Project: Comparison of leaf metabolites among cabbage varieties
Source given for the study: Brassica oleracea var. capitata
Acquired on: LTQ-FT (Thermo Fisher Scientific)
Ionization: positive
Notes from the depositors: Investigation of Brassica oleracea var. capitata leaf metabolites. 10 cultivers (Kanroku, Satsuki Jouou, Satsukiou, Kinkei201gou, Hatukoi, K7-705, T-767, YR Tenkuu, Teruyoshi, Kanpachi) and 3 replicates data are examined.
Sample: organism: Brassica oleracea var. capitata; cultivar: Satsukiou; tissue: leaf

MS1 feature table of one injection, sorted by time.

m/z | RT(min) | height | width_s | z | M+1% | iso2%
541.615 | 32.38 | 1.9e4 | 14 | - | - | -
1133.741 | 32.38 | 1.8e4 | 29 | - | - | -
1119.649 | 32.38 | 1.6e4 | 229 | - | - | -
189.018 | 32.38 | 1.1e4 | 27 | - | - | -
834.407 | 32.38 | 1.0e4 | 33 | - | - | -
1119.764 | 32.38 | 9.1e3 | 35 | - | - | -
142.097 | 32.41 | 1.3e4 | 37 | - | - | -
469.339 | 32.41 | 1.2e4 | 33 | - | - | -
117.589 | 32.41 | 1.1e4 | 13 | - | - | -
266.232 | 32.44 | 5.5e4 | 114 | - | - | -
308.000 | 32.44 | 1.7e4 | 15 | - | - | -
470.357 | 32.47 | 3.8e4 | 308 | - | - | -
315.093 | 32.47 | 1.2e4 | 68 | - | - | -
540.939 | 32.50 | 1.0e4 | 15 | - | - | -
695.464 | 32.50 | 9.0e3 | 11 | - | - | -
249.206 | 32.53 | 1.7e4 | 29 | - | - | -
391.284 | 32.53 | 9.6e3 | 11 | - | - | -
541.280 | 32.60 | 2.3e4 | 17 | - | - | -
382.029 | 32.63 | 2.6e4 | 44 | - | - | -
1101.736 | 32.63 | 1.3e4 | 23 | - | - | -
376.042 | 32.66 | 4.7e4 | 46 | - | - | -
224.185 | 32.66 | 1.7e4 | 35 | - | - | -
189.015 | 32.66 | 1.3e4 | 31 | - | - | -
812.420 | 32.66 | 9.3e3 | 23 | - | - | -
726.345 | 32.70 | 1.4e4 | 40 | - | - | -
811.902 | 32.73 | 1.1e4 | 79 | - | - | -
223.504 | 32.73 | 9.6e3 | 15 | - | - | -
1020.494 | 32.79 | 2.6e4 | 12 | - | - | -
728.521 | 32.79 | 1.1e4 | 50 | - | - | -
380.038 | 32.82 | 1.8e4 | 23 | - | - | -
1123.598 | 32.82 | 1.7e4 | 37 | - | - | -
189.017 | 32.82 | 1.4e4 | 37 | - | - | -
249.206 | 32.86 | 1.6e4 | 29 | - | - | -
117.590 | 32.86 | 1.1e4 | 25 | - | - | -
117.589 | 32.89 | 1.3e4 | 35 | - | - | -
493.117 | 32.92 | 1.6e4 | 83 | - | - | -
378.039 | 32.95 | 4.8e4 | 21 | - | - | -
266.232 | 32.95 | 4.7e4 | 67 | - | - | -
612.208 | 32.95 | 2.2e4 | 166 | - | - | -
610.211 | 32.95 | 1.6e4 | 43 | - | - | -
725.495 | 32.95 | 1.0e4 | 42 | - | - | -
812.418 | 32.98 | 1.1e4 | 15 | - | - | -
1126.685 | 33.02 | 1.2e4 | 41 | - | - | -
188.016 | 33.08 | 1.7e4 | 21 | - | - | -
304.645 | 33.08 | 9.1e3 | 15 | - | - | -
541.280 | 33.12 | 2.8e4 | 58 | - | - | -
224.186 | 33.12 | 1.3e4 | 10 | - | - | -
844.457 | 33.12 | 9.2e3 | 29 | - | - | -
1120.656 | 33.12 | 8.8e3 | 21 | - | - | -
223.503 | 33.15 | 1.0e4 | 29 | - | - | -
189.018 | 33.18 | 1.3e4 | 29 | - | - | -
625.275 | 33.24 | 2.4e4 | 389 | 1 | 28 | -
315.093 | 33.24 | 1.2e4 | 41 | - | - | -
405.209 | 33.28 | 9.5e3 | 118 | - | - | -
610.273 | 33.31 | 1.8e4 | 17 | - | - | -
811.878 | 33.34 | 8.9e3 | 25 | - | - | -
316.284 | 33.37 | 4.9e4 | 8 | - | - | -
1016.499 | 33.37 | 1.4e4 | 14 | - | - | -
198.185 | 33.37 | 8.9e3 | 45 | - | - | -
376.042 | 33.40 | 4.5e4 | 39 | - | - | -
188.016 | 33.40 | 2.2e4 | 31 | - | - | -
712.500 | 33.40 | 1.1e4 | 33 | - | - | -
1123.717 | 33.40 | 9.9e3 | 23 | - | - | -
378.039 | 33.44 | 4.6e4 | 19 | - | - | -
308.000 | 33.44 | 1.9e4 | 14 | - | - | -
189.016 | 33.50 | 1.3e4 | 70 | - | - | -
1146.753 | 33.50 | 1.3e4 | 62 | - | - | -
309.997 | 33.53 | 1.4e4 | 18 | - | - | -
117.589 | 33.53 | 1.0e4 | 58 | - | - | -
391.284 | 33.53 | 1.0e4 | 10 | - | - | -
377.032 | 33.57 | 1.8e4 | 73 | - | - | -
224.185 | 33.57 | 1.8e4 | 47 | - | - | -
117.590 | 33.57 | 1.1e4 | 40 | - | - | -
142.097 | 33.57 | 9.9e3 | 29 | - | - | -
249.206 | 33.60 | 2.0e4 | 36 | - | - | -
843.454 | 33.60 | 1.8e4 | 25 | - | - | -
612.289 | 33.60 | 1.5e4 | 21 | - | - | -
811.919 | 33.63 | 4.0e4 | 250 | - | - | -
610.260 | 33.63 | 2.8e4 | 795 | - | - | -
224.185 | 33.63 | 2.2e4 | 42 | - | - | -
657.264 | 33.63 | 9.3e3 | 14 | - | - | -
608.267 | 33.66 | 1.4e4 | 27 | - | - | -
1126.687 | 33.66 | 1.0e4 | 16 | - | - | -
613.211 | 33.73 | 1.0e4 | 25 | - | - | -
188.021 | 33.73 | 9.6e3 | 17 | - | - | -
316.282 | 33.79 | 3.1e4 | 9 | - | - | -
382.029 | 33.79 | 2.3e4 | 11 | - | - | -
728.365 | 33.79 | 1.1e4 | 60 | - | - | -
316.278 | 33.82 | 2.7e4 | 9 | - | - | -
1495.791 | 33.82 | 2.0e4 | 264 | - | - | -
189.015 | 33.82 | 1.5e4 | 115 | - | - | -
189.018 | 33.82 | 1.2e4 | 56 | - | - | -
693.448 | 33.82 | 1.0e4 | 35 | - | - | -
142.097 | 33.82 | 9.7e3 | 35 | - | - | -
378.039 | 33.85 | 5.1e4 | 17 | - | - | -
610.274 | 33.85 | 1.9e4 | 76 | - | - | -
810.955 | 33.85 | 1.1e4 | 93 | - | - | -
727.329 | 33.85 | 1.0e4 | 40 | - | - | -
235.173 | 33.85 | 8.6e3 | 89 | - | - | -
1119.766 | 33.88 | 9.8e3 | 64 | - | - | -
551.852 | 33.91 | 2.5e4 | 25 | - | - | -
1120.728 | 33.95 | 5.8e4 | 777 | 1 | 32 | -
727.363 | 33.95 | 4.5e4 | 268 | - | - | -
309.997 | 33.95 | 1.5e4 | 39 | - | - | -
1034.510 | 33.95 | 1.4e4 | 18 | - | - | -
249.206 | 33.98 | 2.0e4 | 19 | - | - | -
726.376 | 33.98 | 1.0e4 | 40 | - | - | -
198.185 | 34.01 | 8.7e3 | 10 | - | - | -
382.029 | 34.04 | 2.6e4 | 29 | - | - | -
495.114 | 34.04 | 2.2e4 | 166 | - | - | -
726.345 | 34.04 | 1.6e4 | 12 | 1 | 42 | -
377.046 | 34.04 | 1.0e4 | 31 | - | - | -
266.232 | 34.08 | 4.1e4 | 47 | - | - | -
188.016 | 34.08 | 2.0e4 | 42 | - | - | -
1118.764 | 34.08 | 1.2e4 | 189 | - | - | -
727.510 | 34.08 | 8.6e3 | 8 | - | - | -
304.641 | 34.11 | 2.2e4 | 954 | - | - | -
1147.754 | 34.11 | 8.8e3 | 26 | - | - | -
811.902 | 34.14 | 9.3e3 | 20 | - | - | -
304.645 | 34.14 | 8.6e3 | 37 | - | - | -
315.093 | 34.18 | 1.6e4 | 29 | - | - | -
249.206 | 34.18 | 1.3e4 | 14 | - | - | -
493.116 | 34.21 | 1.6e4 | 33 | - | - | -
812.418 | 34.21 | 1.3e4 | 42 | - | - | -
380.039 | 34.27 | 1.5e4 | 14 | - | - | -
695.464 | 34.27 | 1.4e4 | 58 | - | - | -
308.000 | 34.31 | 1.9e4 | 16 | - | - | -
309.997 | 34.37 | 1.4e4 | 18 | - | - | -
559.363 | 34.37 | 1.2e4 | 147 | - | - | -
559.341 | 34.37 | 1.1e4 | 14 | - | - | -
188.019 | 34.40 | 2.1e4 | 31 | - | - | -
189.017 | 34.40 | 1.4e4 | 39 | - | - | -
304.646 | 34.40 | 1.2e4 | 52 | - | - | -
188.017 | 34.44 | 2.1e4 | 37 | - | - | -
308.000 | 34.44 | 1.9e4 | 18 | - | - | -
249.206 | 34.44 | 1.4e4 | 21 | - | - | -
376.043 | 34.47 | 4.4e4 | 8 | - | - | -
493.116 | 34.47 | 1.4e4 | 16 | - | - | -
540.926 | 34.47 | 9.7e3 | 46 | - | - | -
315.093 | 34.50 | 1.6e4 | 21 | - | - | -
545.943 | 34.50 | 1.4e4 | 14 | - | - | -
241.074 | 34.53 | 1.2e4 | 21 | - | - | -
405.447 | 34.53 | 1.0e4 | 98 | - | - | -
189.019 | 34.57 | 1.1e4 | 41 | - | - | -
382.029 | 34.60 | 2.7e4 | 37 | - | - | -
380.038 | 34.60 | 1.9e4 | 31 | - | - | -
188.019 | 34.63 | 2.0e4 | 46 | - | - | -
117.590 | 34.63 | 1.2e4 | 12 | - | - | -
381.027 | 34.63 | 8.7e3 | 41 | - | - | -
239.211 | 34.66 | 9.5e3 | 14 | - | - | -
931.428 | 34.70 | 1.5e4 | 10 | - | - | -
727.510 | 34.76 | 1.1e4 | 42 | - | - | -
811.878 | 34.76 | 1.0e4 | 20 | - | - | -
223.503 | 34.76 | 8.9e3 | 27 | - | - | -
224.185 | 34.79 | 1.7e4 | 8 | - | - | -
608.267 | 34.79 | 1.7e4 | 10 | - | - | -
308.000 | 34.83 | 1.9e4 | 19 | - | - | -
812.420 | 34.83 | 9.5e3 | 16 | - | - | -
266.232 | 34.86 | 4.4e4 | 59 | 1 | 19 | -
1146.753 | 34.89 | 9.0e3 | 38 | - | - | -
810.453 | 34.92 | 1.1e4 | 26 | - | - | -
607.265 | 34.96 | 4.1e4 | 145 | - | - | -
188.016 | 34.96 | 2.1e4 | 42 | - | - | -
726.377 | 34.96 | 1.1e4 | 71 | - | - | -
819.416 | 34.96 | 8.7e3 | 18 | - | - | -
228.195 | 34.99 | 3.6e4 | 11 | - | - | -
309.997 | 34.99 | 1.5e4 | 19 | - | - | -
405.209 | 34.99 | 1.1e4 | 16 | - | - | -
707.432 | 34.99 | 1.0e4 | 65 | - | - | -
318.297 | 35.02 | 5.4e4 | 9 | - | - | -
318.293 | 35.02 | 4.1e4 | 9 | 1 | 22 | -
728.366 | 35.02 | 9.1e3 | 16 | - | - | -
117.590 | 35.04 | 8.7e3 | 17 | - | - | -
315.093 | 35.07 | 1.7e4 | 9 | - | - | -
1101.618 | 35.07 | 1.6e4 | 202 | - | - | -
709.467 | 35.07 | 1.1e4 | 26 | - | - | -
1123.718 | 35.10 | 1.2e4 | 77 | - | - | -
304.646 | 35.10 | 1.0e4 | 24 | - | - | -
376.042 | 35.13 | 5.4e4 | 20 | - | - | -
308.000 | 35.13 | 2.1e4 | 15 | - | - | -
376.021 | 35.13 | 1.0e4 | 17 | - | - | -
541.615 | 35.17 | 1.0e4 | 14 | - | - | -
235.174 | 35.17 | 9.3e3 | 42 | - | - | -
249.206 | 35.20 | 1.5e4 | 14 | - | - | -
304.646 | 35.20 | 9.9e3 | 11 | - | - | -
391.284 | 35.20 | 9.7e3 | 17 | - | - | -
223.501 | 35.20 | 9.5e3 | 10 | - | - | -
379.044 | 35.20 | 9.3e3 | 40 | - | - | -
189.018 | 35.23 | 1.4e4 | 63 | - | - | -
198.185 | 35.23 | 1.0e4 | 19 | - | - | -
249.206 | 35.29 | 2.2e4 | 19 | - | - | -
541.281 | 35.36 | 4.1e4 | 25 | - | - | -
811.402 | 35.36 | 3.1e4 | 39 | - | - | -
835.534 | 35.36 | 1.3e4 | 39 | - | - | -
1146.752 | 35.36 | 1.2e4 | 67 | - | - | -
188.019 | 35.39 | 2.1e4 | 16 | - | - | -
405.209 | 35.39 | 8.9e3 | 52 | - | - | -
308.000 | 35.42 | 1.9e4 | 10 | - | - | -
315.093 | 35.42 | 1.5e4 | 12 | - | - | -
188.021 | 35.42 | 1.1e4 | 25 | - | - | -
